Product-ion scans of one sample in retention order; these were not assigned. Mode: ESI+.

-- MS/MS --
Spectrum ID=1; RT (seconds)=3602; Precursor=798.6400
Peak m/z   rel. int.
184.0473   100
657.6821   53

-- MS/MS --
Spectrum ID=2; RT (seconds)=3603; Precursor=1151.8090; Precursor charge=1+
Peak m/z   rel. int.
498.4008   29
536.5868   29
539.3434   23
646.7451   24
648.9012   21
666.7051   24
732.7759   40
756.7424   17
781.7312   24
790.5750   59
810.7385   63
812.4615   38
830.3658   22
940.7314   29
991.0681   38
1093.2847  40
1119.1727  36
1135.1443  100

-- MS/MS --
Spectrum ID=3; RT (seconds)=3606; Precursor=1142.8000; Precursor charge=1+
Peak m/z   rel. int.
312.7822   19
400.4908   19
538.5440   21
540.4581   37
587.9685   24
638.8094   18
654.7629   29
656.0204   37
656.8132   73
780.8911   21
807.4587   18
816.8406   16
818.6226   48
980.3450   40
981.0782   19
982.0370   16
985.1243   22
1125.1797  100

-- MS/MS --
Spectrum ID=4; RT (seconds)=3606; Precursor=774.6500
Peak m/z   rel. int.
184.0649   44
185.0619   6
631.7031   8
632.7382   14
633.6602   100
756.7424   8

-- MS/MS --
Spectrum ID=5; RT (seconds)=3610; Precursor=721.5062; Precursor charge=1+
Peak m/z   rel. int.
184.0233   100
579.6642   17
580.6560   27
663.8329   6
703.7972   6

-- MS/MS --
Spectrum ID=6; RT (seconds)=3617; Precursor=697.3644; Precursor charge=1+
Peak m/z   rel. int.
305.3378   18
323.3420   100
340.0703   25
680.2621   76

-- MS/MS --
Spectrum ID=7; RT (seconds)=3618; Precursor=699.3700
Peak m/z   rel. int.
305.3346   17
307.3291   6
323.3333   71
324.3432   46
325.3626   45
340.0481   13
341.0764   11
342.0487   20
680.0457   6
681.3466   38
682.3752   100

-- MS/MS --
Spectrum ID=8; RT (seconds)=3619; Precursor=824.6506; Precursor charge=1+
Peak m/z   rel. int.
184.0313   100
683.6989   15
765.6290   14

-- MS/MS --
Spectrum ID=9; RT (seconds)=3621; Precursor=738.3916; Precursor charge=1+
Peak m/z   rel. int.
120.9658   5
164.0076   8
266.2835   100
267.2869   97
268.2904   20
294.3144   13
295.3182   13
695.4940   5

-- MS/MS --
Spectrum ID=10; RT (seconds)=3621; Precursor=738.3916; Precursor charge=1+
Peak m/z   rel. int.
266.2220   100
267.2225   90
268.2581   12
294.2779   17
295.3686   14
296.3510   6
378.4313   4
390.3846   10
400.3185   5
421.3665   5
482.4624   9
558.7402   4
613.7167   5
663.4547   51
694.8152   19
695.5806   62
720.5785   19
721.6221   5

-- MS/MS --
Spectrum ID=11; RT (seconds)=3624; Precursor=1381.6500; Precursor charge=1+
Peak m/z   rel. int.
113.1024   14
226.9858   13
227.1429   13
333.3510   14
359.2823   12
599.3459   11
623.1540   11
627.1292   11
690.6266   11
728.8607   11
1014.7531  19
1015.7433  100
1016.7386  18
1027.6321  14
1177.8052  33
1196.2402  11
1268.3590  34
1297.0325  19

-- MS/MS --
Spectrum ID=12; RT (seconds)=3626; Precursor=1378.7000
Peak m/z   rel. int.
427.2590   5
730.3530   8
1014.8036  100
1114.9645  8
1176.8724  61
1178.0131  5
1250.0790  13
1303.0682  6
1361.4890  6
1362.3754  15

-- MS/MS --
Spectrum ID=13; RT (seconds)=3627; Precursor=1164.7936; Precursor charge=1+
Peak m/z   rel. int.
571.7140   9
612.7820   12
660.6387   13
678.7238   100
679.5861   15
768.8184   7
824.7050   12
976.9410   11
1002.0106  20
1002.8011  78
1003.8724  43
1018.9153  6
1024.1238  18
1054.0824  11
1086.0050  11
1105.2756  15
1147.2354  28
1157.1191  20

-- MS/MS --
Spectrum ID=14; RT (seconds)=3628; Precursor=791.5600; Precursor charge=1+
Peak m/z   rel. int.
124.9995   6
184.0728   100
185.0765   32
186.0773   20

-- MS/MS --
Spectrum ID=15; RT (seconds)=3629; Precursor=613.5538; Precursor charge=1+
Peak m/z   rel. int.
279.2185   37
307.2803   13
315.3006   4
355.1334   10
356.0655   27
357.0651   36
358.0410   34
359.0717   9
501.3158   14
539.5945   4
557.4431   100
577.6802   5
594.7153   17
595.6299   54
596.4697   8

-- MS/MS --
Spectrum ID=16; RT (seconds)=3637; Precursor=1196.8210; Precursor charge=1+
Peak m/z   rel. int.
454.4318   14
543.4078   13
616.7920   18
634.7416   32
710.8493   78
711.8158   23
763.2994   14
872.8235   36
892.8008   14
1017.2703  14
1034.9305  81
1055.9752  13
1109.2653  26
1112.6355  16
1121.0392  53
1139.1047  33
1153.0638  21
1178.9664  100

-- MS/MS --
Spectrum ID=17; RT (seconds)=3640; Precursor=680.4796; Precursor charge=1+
Peak m/z   rel. int.
311.3585   7
644.6267   10
662.6873   100
663.5106   17

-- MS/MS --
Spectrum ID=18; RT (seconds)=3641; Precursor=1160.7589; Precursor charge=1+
Peak m/z   rel. int.
998.8247   100
999.8099   23

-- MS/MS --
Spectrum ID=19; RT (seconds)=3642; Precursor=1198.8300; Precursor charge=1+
Peak m/z   rel. int.
388.3448   9
604.8240   10
711.9843   14
806.4064   9
835.0288   9
850.6342   12
856.6465   16
864.6449   10
872.6937   8
874.8644   13
916.6827   13
955.0269   15
973.9840   8
1036.7893  100
1037.8330  36
1138.9861  8
1141.0837  10
1180.9264  28

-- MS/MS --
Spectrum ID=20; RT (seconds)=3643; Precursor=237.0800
Peak m/z   rel. int.
116.9679   87
134.9784   11
195.0358   100
237.0830   6

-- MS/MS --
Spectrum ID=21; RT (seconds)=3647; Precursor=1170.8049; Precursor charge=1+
Peak m/z   rel. int.
282.3468   10
652.7443   21
666.8928   14
683.8635   17
684.7357   53
685.9556   16
726.9564   11
760.7863   13
814.8153   13
829.0687   11
844.8585   12
847.0483   26
955.1636   10
985.4795   10
1008.9114  100
1010.0881  20
1127.1598  10
1152.9971  32

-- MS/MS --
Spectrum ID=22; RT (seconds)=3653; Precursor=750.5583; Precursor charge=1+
Peak m/z   rel. int.
120.9660   5
164.0077   10
184.0728   100
185.0765   24
186.0772   10
707.4980   8

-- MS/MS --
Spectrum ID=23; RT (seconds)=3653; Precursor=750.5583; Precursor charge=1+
Peak m/z   rel. int.
184.0182   65
185.0524   15
186.0709   5
361.3781   5
390.2922   26
412.3291   7
609.6987   10
626.6835   5
627.7283   7
663.6290   7
707.6012   100
732.5692   10

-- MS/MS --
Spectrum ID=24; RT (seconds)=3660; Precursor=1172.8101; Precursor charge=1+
Peak m/z   rel. int.
668.7421   12
684.9309   6
685.8134   5
686.7476   16
807.9438   8
847.7119   6
848.7765   17
1008.8174  7
1010.0168  6
1010.8752  100
1011.7544  64
1021.1185  9
1112.9419  6
1114.9459  7
1128.8499  12
1155.0028  25
1155.8494  7

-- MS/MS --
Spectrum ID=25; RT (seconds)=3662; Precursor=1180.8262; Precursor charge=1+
Peak m/z   rel. int.
469.2291   12
578.1045   11
658.5084   11
676.7386   23
694.7826   100
814.5276   14
818.3865   11
838.8350   28
857.0846   45
897.8021   11
1011.3649  12
1018.0336  11
1018.8855  37
1066.9185  25
1121.9105  11
1144.9750  24
1163.3361  36
1164.1298  19

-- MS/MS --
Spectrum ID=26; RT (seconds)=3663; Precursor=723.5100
Peak m/z   rel. int.
184.0132   17
386.3430   8
425.3525   6
467.5096   6
565.5630   16
579.6708   16
598.9177   14
599.6991   43
625.6616   29
663.5089   36
664.5525   100
665.5289   12
667.5739   7
678.5951   6
679.6079   22
680.6365   18
705.4418   90
706.4913   79

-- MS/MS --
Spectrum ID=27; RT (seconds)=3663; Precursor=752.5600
Peak m/z   rel. int.
95.0854    4
120.9659   22
145.9974   7
164.0079   67
264.2680   11
279.2677   12
307.2990   4
363.2888   24
386.2430   4
390.2760   7
469.2679   10
589.5547   25
611.5359   16
709.5134   100
752.5543   33

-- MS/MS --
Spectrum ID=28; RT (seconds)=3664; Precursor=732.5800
Peak m/z   rel. int.
184.0369   27
339.3141   9
340.3146   13
341.3319   6
364.3048   87
365.2862   100
366.2769   35
367.3284   21
368.3586   32
369.3312   14
391.3698   4
392.3315   39
393.3211   51
394.3169   21
713.6351   35
714.6669   40

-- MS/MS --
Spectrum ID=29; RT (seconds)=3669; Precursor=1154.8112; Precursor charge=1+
Peak m/z   rel. int.
300.7307   13
498.3675   23
579.2632   14
595.5182   21
642.7053   23
650.6814   13
667.8225   18
668.7622   93
812.9529   14
824.1974   20
831.0603   38
842.0247   13
992.3564   19
993.0162   100
994.1400   35
1095.0906  18
1119.1189  22
1136.9677  74

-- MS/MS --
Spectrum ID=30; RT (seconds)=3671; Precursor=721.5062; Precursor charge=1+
Peak m/z   rel. int.
184.0417   100
185.0169   7
371.1260   5
565.7358   9
579.7103   8
580.6968   14
606.8191   5
662.7013   4
663.6710   9
665.5432   8
702.7810   6
703.8270   14
704.8149   5

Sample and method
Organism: Homo sapiens
Acquired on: LTQ Orbitrap Velos
Extract: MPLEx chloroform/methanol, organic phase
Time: 36 h
Treatment: mock infection
Method: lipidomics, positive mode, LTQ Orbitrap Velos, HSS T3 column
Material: primary human airway epithelial cells
Study: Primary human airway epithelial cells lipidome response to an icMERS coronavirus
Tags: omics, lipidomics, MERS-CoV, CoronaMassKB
